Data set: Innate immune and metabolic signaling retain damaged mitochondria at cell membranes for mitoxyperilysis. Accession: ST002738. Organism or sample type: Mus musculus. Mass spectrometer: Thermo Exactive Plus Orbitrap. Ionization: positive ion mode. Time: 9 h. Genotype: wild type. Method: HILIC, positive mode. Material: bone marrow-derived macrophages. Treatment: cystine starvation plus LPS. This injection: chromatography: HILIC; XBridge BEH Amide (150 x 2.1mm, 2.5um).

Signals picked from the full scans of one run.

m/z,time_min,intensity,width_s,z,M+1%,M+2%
89.9685,18.90,2.1e5,14,-,-,-
584.9820,18.94,1.9e6,70,1,12,-
543.9813,18.94,1.4e6,43,-,-,-
595.9730,18.94,1.1e6,50,-,-,-
106.9963,18.94,1.0e6,57,-,-,-
436.0107,18.94,5.8e5,77,-,-,-
818.9733,18.94,4.3e5,14,-,-,-
678.4754,18.94,3.2e5,23,-,-,-
502.9792,18.94,2.4e5,27,-,-,-
60.0445,18.97,1.6e6,61,-,-,-
784.9744,18.97,6.7e5,59,-,-,-
187.1260,18.97,3.2e5,57,-,-,-
529.0224,18.97,3.1e5,32,-,-,-
574.9614,18.97,2.6e5,9,-,-,-
485.9857,18.97,2.4e5,23,-,-,-
493.0068,18.97,2.4e5,43,-,-,-
667.9871,18.97,2.3e5,36,-,-,-
90.6390,18.97,2.3e5,20,-,-,-
139.0023,18.97,2.1e5,14,-,-,-
551.1304,19.01,9.4e5,18,1,21,-
633.1320,19.01,9.4e5,14,-,-,-
715.1344,19.01,6.5e5,14,-,-,-
365.1420,19.01,6.0e5,14,-,-,-
343.1599,19.01,4.3e5,14,-,-,-
797.1369,19.01,4.0e5,11,-,-,-
269.0423,19.01,3.5e5,66,-,-,-
568.4897,19.01,3.3e5,23,-,-,-
609.4899,19.01,2.7e5,9,-,-,-
364.0458,19.01,2.2e5,46,-,-,-
255.1736,19.01,2.1e5,37,-,-,-
469.1270,19.05,1.6e6,14,1,25,-
101.0959,19.05,1.0e6,30,-,-,-
387.1238,19.05,9.3e5,14,-,-,-
585.4833,19.05,5.0e5,73,-,-,-
679.9308,19.05,3.9e5,30,-,-,-
772.9930,19.05,3.0e5,16,-,-,-
665.9997,19.05,2.9e5,39,-,-,-
330.1023,19.05,2.5e5,27,-,-,-
417.9792,19.05,2.3e5,48,-,-,-
636.9732,19.09,8.5e5,41,-,-,-
702.9717,19.09,7.5e5,57,1,23,-
104.9637,19.09,4.3e5,18,-,-,-
419.9912,19.09,3.6e5,46,-,-,-
656.9640,19.09,2.6e5,32,-,-,-
654.9561,19.09,2.4e5,43,-,-,-
596.4744,19.13,3.9e5,61,-,-,-
813.9951,19.13,2.8e5,18,-,-,-
472.9958,19.13,2.1e5,14,-,-,-
104.1068,19.16,1.7e6,14,-,-,-
124.0868,19.16,1.2e6,9,-,-,-
269.1132,19.16,8.0e5,57,-,-,-
282.0548,19.16,3.2e5,9,-,-,-
331.1101,19.20,1.0e6,18,-,-,-
353.0920,19.20,7.6e5,14,-,-,-
435.0951,19.20,5.2e5,14,-,-,-
731.9930,19.20,4.4e5,36,-,-,-
309.1283,19.20,4.0e5,14,-,-,-
517.0982,19.20,2.7e5,16,-,-,-
599.1010,19.20,2.4e5,11,-,-,-
84.1235,19.20,2.1e5,20,-,-,-
620.9696,19.24,9.2e5,55,1,20,-
442.9587,19.24,8.6e5,84,-,-,-
276.1658,19.24,5.6e5,14,-,-,-
402.1325,19.24,3.9e5,14,-,-,-
286.0891,19.24,3.7e5,14,-,-,-
457.0769,19.24,2.6e5,9,-,-,-
679.9716,19.24,2.5e5,18,-,-,-
298.1476,19.24,2.1e5,14,-,-,-
655.5062,19.24,2.1e5,7,-,-,-
360.9557,19.28,1.6e6,122,-,-,-
538.9681,19.28,1.0e6,46,-,-,-
526.9872,19.28,6.1e5,52,-,-,-
268.8827,19.28,5.7e5,37,-,-,-
251.0316,19.28,4.6e5,88,-,-,-
187.0622,19.28,3.1e5,27,-,-,-
515.9270,19.28,2.7e5,14,-,-,-
362.9559,19.28,2.6e5,34,-,-,-
186.9279,19.28,2.6e5,30,-,-,-
757.7371,19.28,2.3e5,18,-,-,-
193.1308,19.28,2.2e5,14,-,-,-
484.1356,19.28,2.1e5,14,-,-,-
124.0868,19.32,7.9e5,9,-,-,-
467.9961,19.32,4.1e5,30,-,-,-
750.7438,19.32,4.1e5,11,3,73,-
743.0842,19.32,2.7e5,11,3,192,-
456.9646,19.35,1.3e6,76,1,13,-
525.4954,19.35,6.0e5,23,-,-,-
385.9926,19.35,5.8e5,32,-,-,-
249.0949,19.35,3.9e5,9,-,-,-
227.1134,19.35,3.9e5,11,-,-,-
549.9997,19.35,3.5e5,30,-,-,-
214.0212,19.35,2.7e5,27,-,-,-
164.9203,19.35,2.3e5,58,-,-,-
228.9830,19.35,2.2e5,46,-,-,-
142.0262,19.39,1.5e6,9,-,-,-
303.9898,19.39,7.2e5,32,-,-,-
546.2022,19.39,6.1e5,9,-,-,-
730.5009,19.39,5.5e5,21,-,-,-
204.0863,19.39,5.1e5,9,-,-,-
284.9713,19.39,3.3e5,77,-,-,-
359.9589,19.39,3.0e5,93,-,-,-
222.0967,19.39,2.4e5,11,-,-,-
271.0768,19.39,2.4e5,11,-,-,-
353.0798,19.39,2.1e5,11,-,-,-
120.9659,19.43,1.7e6,11,-,-,-
648.4983,19.43,9.8e5,23,2,40,-
863.9926,19.43,9.2e5,23,1,22,-
689.4989,19.43,7.0e5,21,-,-,-
650.1857,19.43,5.7e5,14,-,-,-
454.9837,19.43,5.0e5,30,-,-,-
648.4567,19.43,3.0e5,25,-,-,-
236.0030,19.43,2.4e5,34,-,-,-
349.9117,19.43,2.4e5,25,-,-,-
138.0548,19.43,2.2e5,14,-,-,-
672.1672,19.43,2.1e5,14,-,-,-
699.9876,19.47,2.8e6,23,1,15,2
292.9586,19.47,2.3e6,97,1,8,-
781.9901,19.47,2.0e6,23,1,15,-
374.9615,19.47,1.2e6,83,-,-,-
221.9873,19.47,1.0e6,39,-,-,-
607.4977,19.47,1.0e6,23,-,-,-
374.1263,19.47,8.9e5,11,-,-,-
248.1597,19.47,7.3e5,16,-,-,-
771.5014,19.47,6.0e5,18,2,54,-
289.1611,19.47,5.7e5,11,-,-,-
290.9775,19.47,4.9e5,25,1,30,-
104.9640,19.47,4.0e5,46,-,-,-
513.9182,19.47,3.4e5,21,-,-,-
632.0011,19.47,3.1e5,23,-,-,-
333.1246,19.47,3.1e5,9,-,-,-
853.5044,19.47,3.0e5,21,-,-,-
538.1330,19.47,2.8e5,14,-,-,-
607.9996,19.47,2.8e5,23,-,-,-
690.0004,19.47,2.7e5,30,-,-,-
311.1428,19.47,2.6e5,9,-,-,-
566.9979,19.47,2.4e5,21,2,58,-
270.1415,19.51,5.7e5,14,-,-,-
269.1147,19.51,4.6e5,25,-,-,-
292.1232,19.51,3.5e5,14,-,-,-
456.1293,19.51,3.0e5,14,-,-,-
415.1277,19.51,2.7e5,9,-,-,-
740.9889,19.51,2.5e5,16,-,-,-
677.9220,19.51,2.5e5,14,-,-,-
620.1343,19.51,2.4e5,9,-,-,-
525.4536,19.51,2.3e5,23,-,-,-
62.9818,19.51,2.3e5,18,-,-,-
392.9539,19.51,2.3e5,25,-,-,-
124.0868,19.54,2.4e6,9,-,-,-
124.9373,19.54,2.3e6,44,-,-,-
566.4958,19.54,9.1e5,23,1,15,-
348.9902,19.54,4.9e5,25,-,-,-
556.9597,19.54,3.0e5,23,-,-,-
607.4557,19.54,2.8e5,16,-,-,-
409.9330,19.54,2.7e5,25,-,-,-
566.4541,19.54,2.6e5,21,-,-,-
595.9207,19.54,2.6e5,21,-,-,-
658.9867,19.54,2.3e5,30,-,-,-
200.0056,19.58,7.4e5,34,-,-,-
305.9481,19.58,6.1e5,39,-,-,-
370.9720,19.58,5.4e5,23,-,-,-
812.5033,19.58,4.4e5,11,-,-,-
431.9149,19.58,4.1e5,28,-,-,-
474.9574,19.58,3.7e5,23,-,-,-
452.9752,19.58,3.3e5,21,-,-,-
689.4572,19.58,2.8e5,21,-,-,-
120.9660,19.62,2.2e6,37,-,-,-
327.9300,19.62,5.8e5,35,-,-,-
178.0237,19.62,4.4e5,39,-,-,-
638.9617,19.62,2.7e5,18,-,-,-
494.9820,19.62,2.4e5,16,-,-,-
186.9283,19.62,2.2e5,37,-,-,-
305.0264,19.62,2.1e5,35,-,-,-
167.9794,19.66,6.9e5,25,-,-,-
327.0084,19.66,4.1e5,23,-,-,-
701.0840,19.70,2.0e6,9,1,21,-
723.0663,19.70,1.7e6,9,-,-,-
284.1321,19.70,9.2e5,14,-,-,-
691.0579,19.70,8.8e5,9,-,-,-
805.0691,19.70,7.8e5,9,-,-,-
669.0769,19.70,7.4e5,12,-,-,-
713.0398,19.70,6.3e5,12,-,-,-
414.0294,19.70,5.2e5,9,-,-,-
307.5841,19.70,5.2e5,7,-,-,-
578.0352,19.70,4.9e5,9,-,-,-
735.0220,19.70,4.3e5,9,-,-,-
693.0530,19.70,3.9e5,9,-,-,-
388.1168,19.70,3.7e5,12,-,-,-
671.0721,19.70,3.5e5,14,-,-,-
817.0242,19.70,3.2e5,9,-,-,-
156.0418,19.70,3.0e5,39,-,-,-
261.1553,19.70,2.9e5,9,-,-,-
290.0837,19.70,2.4e5,14,-,-,-
470.1199,19.70,2.4e5,14,-,-,-
312.0654,19.70,2.1e5,19,-,-,-
262.1503,19.74,1.8e6,16,1,9,-
306.1139,19.74,4.2e5,14,-,-,-
124.0868,19.81,1.2e6,9,-,-,-
278.9529,19.85,1.5e6,134,-,-,-
276.1657,19.85,1.2e6,14,1,13,-
298.1476,19.85,4.5e5,14,-,-,-
402.1324,19.85,3.6e5,14,-,-,-
320.1293,19.85,3.4e5,14,-,-,-
277.9559,19.85,2.8e5,84,-,-,-
164.9952,19.89,3.2e5,79,-,-,-
234.1442,19.93,3.0e6,14,1,9,-
427.0940,19.93,1.8e6,14,1,14,8
449.0760,19.93,1.7e6,14,1,13,13
749.2782,19.93,1.2e6,14,1,31,-
278.1078,19.93,9.5e5,14,-,-,-
471.0579,19.93,9.2e5,14,-,-,-
246.1554,19.93,8.5e5,12,-,-,-
483.0138,19.93,7.4e5,14,1,18,53
493.0400,19.93,7.0e5,12,-,-,-
504.9959,19.93,6.4e5,16,-,-,-
442.1137,19.93,5.3e5,12,-,-,-
526.9780,19.93,4.8e5,14,-,-,-
793.2425,19.93,4.8e5,9,-,-,-
506.9916,19.93,3.8e5,14,-,-,-
524.1171,19.93,3.7e5,12,-,-,-
610.1929,19.93,2.8e5,9,-,-,-
268.1374,19.93,2.5e5,12,-,-,-
528.9734,19.93,2.3e5,16,-,-,-
875.2451,19.93,2.3e5,9,-,-,-
325.1582,19.93,2.2e5,12,-,-,-
256.1260,19.97,1.6e6,14,1,11,-
360.1105,19.97,8.7e5,14,-,-,-
303.1765,19.97,4.1e5,12,-,-,-
606.1196,19.97,3.0e5,12,-,-,-
688.1210,19.97,2.5e5,12,-,-,-
226.9873,20.01,1.8e6,79,1,7,-
304.1604,20.01,1.1e6,12,1,10,-
326.1423,20.01,3.3e5,9,-,-,-
144.9846,20.01,2.8e5,65,-,-,-
124.0868,20.05,1.8e6,9,-,-,-
196.9504,20.05,4.2e5,89,-,-,-
85.0759,20.05,3.2e5,12,-,-,-
658.5310,20.05,2.6e5,19,-,-,-
535.5277,20.05,2.2e5,23,-,-,-
458.1734,20.05,2.1e5,12,-,-,-
638.0502,20.09,9.0e5,26,1,19,-
720.0526,20.09,3.7e5,26,-,-,-
556.0477,20.13,1.5e6,28,1,13,-
168.9634,20.13,1.5e6,35,-,-,-
504.1789,20.13,1.4e6,14,1,20,-
482.1969,20.13,1.1e6,14,1,20,-
526.1610,20.13,5.1e5,14,1,22,-
288.0573,20.13,4.5e5,33,-,-,-
576.5284,20.13,3.1e5,23,-,-,-
802.0549,20.13,2.8e5,16,-,-,-
392.0420,20.16,2.5e6,31,1,9,-
297.1522,20.16,1.9e6,12,1,11,-
319.1341,20.16,9.7e5,12,-,-,-
276.1545,20.16,6.6e5,16,-,-,-
298.1362,20.16,4.4e5,14,-,-,-
565.1427,20.16,3.6e5,14,-,-,-
647.1453,20.16,3.6e5,12,-,-,-
362.9559,20.16,2.8e5,35,-,-,-
258.1438,20.16,2.1e5,12,-,-,-
401.1370,20.20,9.4e5,12,1,13,-
483.1403,20.20,5.4e5,12,1,17,-
717.7021,20.20,3.9e5,9,3,102,-
326.0129,20.20,2.4e5,38,-,-,-
474.0452,20.24,1.9e6,31,1,13,-
359.2025,20.24,2.3e5,14,-,-,-
248.1597,20.28,7.5e5,17,-,-,-
270.1414,20.28,3.9e5,17,-,-,-
293.9986,20.28,3.9e5,52,-,-,-
374.1262,20.28,2.9e5,12,-,-,-
292.1233,20.28,2.5e5,14,-,-,-
280.9532,20.32,3.4e5,43,-,-,-
262.1502,20.36,2.2e6,14,1,12,-
748.2941,20.36,8.1e5,9,-,-,-
284.1320,20.36,7.2e5,14,-,-,-
306.1137,20.36,5.2e5,14,-,-,-
460.2501,20.36,4.6e5,12,1,30,-
388.1167,20.36,4.0e5,12,-,-,-
303.1765,20.36,3.3e5,12,-,-,-
482.2322,20.36,3.0e5,12,-,-,-
504.2144,20.36,2.9e5,12,-,-,-
232.1398,20.40,6.3e5,31,-,-,-
240.1312,20.40,3.8e5,12,-,-,-
344.1157,20.40,3.5e5,17,-,-,-
262.1130,20.40,3.5e5,12,-,-,-
426.1187,20.40,2.1e5,10,-,-,-
140.0680,20.44,2.0e6,59,-,-,-
200.0403,20.44,4.7e5,77,-,-,-
124.0731,20.44,3.7e5,24,-,-,-
320.1182,20.44,2.2e5,14,-,-,-
298.1363,20.48,6.5e5,26,-,-,-
532.1864,20.52,6.2e5,12,-,-,-
344.9834,20.52,5.2e5,14,-,-,-
554.1674,20.52,3.3e5,10,-,-,-
290.1190,20.52,2.4e5,10,-,-,-
205.1180,20.52,2.4e5,17,-,-,-
140.0017,20.56,2.0e6,12,1,4,-
262.9807,20.56,1.2e6,12,-,-,-
181.0282,20.56,1.0e6,12,-,-,-
572.6755,20.56,9.9e5,17,3,112,-
158.0123,20.56,8.0e5,12,-,-,-
102.0912,20.56,7.8e5,60,-,-,-
180.9782,20.56,7.3e5,14,-,-,-
858.5077,20.56,4.9e5,19,2,90,-
229.0497,20.56,4.3e5,33,-,-,-
222.0045,20.56,2.8e5,14,-,-,-
268.1372,20.60,2.3e6,12,1,7,-
708.2528,20.60,2.0e6,17,1,25,8
142.1225,20.60,7.3e5,189,-,-,-
98.9752,20.60,6.6e5,15,-,-,-
204.0863,20.60,4.7e5,17,-,-,-
138.0548,20.60,4.2e5,14,-,-,-
546.2023,20.60,3.4e5,12,1,20,-
222.0967,20.60,2.8e5,12,-,-,-
199.0388,20.60,2.6e5,15,-,-,-
658.3391,20.64,2.8e6,12,3,103,-
178.0585,20.64,7.5e5,60,-,-,-
146.9815,20.64,5.9e5,52,-,-,-
511.6857,20.64,4.0e5,10,-,-,-
289.1610,20.68,1.6e6,14,1,10,-
276.1545,20.68,1.6e6,31,1,12,-
260.1709,20.68,5.9e5,17,1,12,14
247.1525,20.68,3.1e5,17,-,-,-
359.1233,20.68,2.9e5,78,-,-,-
120.1018,20.76,1.1e6,67,1,6,-
367.1379,20.76,3.2e5,24,-,-,-
348.0692,20.76,2.7e5,80,-,-,-
241.0305,20.76,2.5e5,78,-,-,-
444.0304,20.76,2.4e5,83,-,-,-
234.1442,20.80,2.5e6,17,1,9,-
272.1709,20.80,1.0e6,29,1,12,-
297.1523,20.80,5.9e5,14,1,13,-
657.2329,20.80,3.5e5,31,1,32,-
256.1260,20.80,2.4e5,14,-,-,-
290.1449,20.84,4.4e5,27,1,10,-
170.0922,20.84,4.0e5,75,-,-,-
428.0355,20.84,3.5e5,51,1,11,-
364.0641,20.84,2.6e5,56,-,-,-
204.1339,20.88,2.7e6,15,1,10,-
375.2225,20.88,1.2e6,10,1,20,-
517.6387,20.88,2.5e5,10,-,-,-
143.1178,20.88,2.3e5,83,-,-,-
188.1152,20.88,2.3e5,10,-,-,-
132.0766,20.88,2.1e5,73,-,-,-
129.1021,20.92,5.6e5,22,1,8,-
200.1391,20.92,4.5e5,17,-,-,-
147.1126,20.92,3.1e5,19,-,-,-
219.1468,20.92,3.0e5,17,-,-,-
784.2812,20.92,2.8e5,15,2,72,-
84.0806,20.92,2.5e5,22,-,-,-
484.2756,20.96,1.1e6,10,1,22,-
242.6413,20.96,5.8e5,10,2,23,-
170.1285,20.96,4.6e5,58,1,9,-
366.1383,21.00,5.1e5,15,-,-,-
115.1229,21.00,3.0e5,17,-,-,-
262.1390,21.04,2.3e5,56,-,-,-
261.1550,21.08,3.1e6,15,1,10,-
454.2020,21.08,2.5e6,10,1,17,-
244.1649,21.08,7.7e5,41,1,14,-
476.1841,21.08,7.5e5,10,-,-,-
346.2073,21.08,3.4e5,15,1,16,-
283.1368,21.08,3.0e5,15,-,-,-
111.0551,21.12,2.6e5,97,-,-,-
871.7795,21.17,3.2e5,10,3,117,-
440.1864,21.21,6.3e5,12,1,19,-
829.0945,21.21,2.5e5,10,3,91,-
792.0734,21.41,9.3e5,10,-,-,-
791.9063,21.41,6.4e5,10,3,125,-
792.4075,21.41,5.2e5,10,-,-,-
108.0555,21.41,3.3e5,78,-,-,-
315.2015,21.45,3.7e5,15,1,16,-
239.1054,21.45,3.3e5,75,-,-,-
770.7299,21.45,2.3e5,10,-,-,-
312.1768,21.45,2.1e5,27,1,15,-
770.5634,21.45,2.1e5,10,-,-,-
308.6305,21.49,2.3e6,10,2,24,-
616.2535,21.49,1.8e6,10,1,24,-
110.0711,21.49,8.8e5,75,1,8,-
204.0863,21.49,5.6e5,12,-,-,-
345.0769,21.49,5.5e5,68,-,-,-
138.0548,21.49,3.9e5,17,-,-,-
293.6435,21.49,2.8e5,10,2,31,-
586.2803,21.49,2.5e5,10,-,-,-
222.0967,21.49,2.3e5,12,-,-,-
892.2868,21.53,1.6e6,10,1,32,11
870.3045,21.53,9.7e5,10,1,34,12
708.2526,21.53,3.1e5,10,-,-,-
602.2390,21.57,3.4e5,10,-,-,-
307.1489,21.57,2.6e5,15,-,-,-
510.1931,21.61,2.4e5,20,2,45,-
272.0167,21.65,8.9e5,102,1,11,37
366.1382,21.69,4.9e5,27,-,-,-
129.1021,21.69,4.2e5,15,-,-,-
284.1708,21.69,2.9e5,20,1,15,-
226.1157,21.73,1.5e6,17,1,7,-
186.1234,21.73,4.1e5,15,-,-,-
203.2227,21.82,5.4e5,12,-,-,-
382.1808,21.82,5.1e5,10,-,-,-
301.1860,21.82,3.9e5,12,-,-,-
271.2620,21.90,3.0e6,10,-,-,-
111.0789,21.90,2.6e6,10,-,-,-
83.0602,21.90,2.0e6,10,-,-,-
